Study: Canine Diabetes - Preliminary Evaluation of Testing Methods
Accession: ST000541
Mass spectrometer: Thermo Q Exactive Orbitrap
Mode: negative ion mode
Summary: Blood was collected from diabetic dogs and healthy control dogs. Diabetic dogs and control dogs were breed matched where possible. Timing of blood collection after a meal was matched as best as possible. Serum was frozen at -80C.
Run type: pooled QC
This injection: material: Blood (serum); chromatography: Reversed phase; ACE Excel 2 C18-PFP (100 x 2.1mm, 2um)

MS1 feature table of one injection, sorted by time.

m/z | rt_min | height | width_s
193.0355 | 0.97 | 1.5e5 | 6
178.0439 | 0.97 | 1.1e5 | 5
151.0070 | 0.97 | 7.1e5 | 4
75.0081 | 0.97 | 3.6e5 | 3
117.0193 | 0.97 | 2.2e5 | 6
173.0931 | 0.98 | 5.1e5 | 3
196.9763 | 0.98 | 9.7e4 | 3
87.0083 | 0.98 | 7.6e5 | 7
102.0194 | 0.98 | 3.6e5 | 3
190.0180 | 0.98 | 1.9e5 | 5
196.0282 | 0.99 | 2.3e5 | 2
217.0162 | 0.99 | 1.1e5 | 3
155.0020 | 1.00 | 1.2e5 | 2
280.1045 | 1.00 | 9.6e4 | 3
100.9878 | 1.01 | 1.8e5 | 5
644.0872 | 1.01 | 1.1e5 | 4
146.9084 | 1.01 | 1.0e5 | 4
135.9709 | 1.01 | 9.6e4 | 2
353.9952 | 1.01 | 4.2e5 | 4
158.0206 | 1.01 | 4.1e5 | 2
115.0149 | 1.01 | 3.4e5 | 2
112.0403 | 1.01 | 2.5e5 | 5
174.0406 | 1.01 | 1.5e5 | 3
201.1354 | 1.01 | 1.3e5 | 3
201.0264 | 1.02 | 4.5e5 | 2
256.9908 | 1.02 | 3.2e5 | 3
118.0509 | 1.02 | 9.9e4 | 3
188.0927 | 1.02 | 4.2e5 | 2
178.0640 | 1.02 | 1.2e5 | 2
726.2691 | 1.02 | 1.1e5 | 2
146.9466 | 1.02 | 1.1e5 | 10
232.0829 | 1.02 | 1.0e5 | 2
146.9387 | 1.02 | 1.0e5 | 7
157.8717 | 1.03 | 2.9e5 | 7
218.0306 | 1.03 | 1.1e5 | 4
199.0109 | 1.03 | 1.5e5 | 2
155.8741 | 1.04 | 4.2e5 | 7
228.9600 | 1.04 | 1.7e5 | 12
239.0775 | 1.04 | 1.5e5 | 2
275.9819 | 1.04 | 9.8e4 | 5
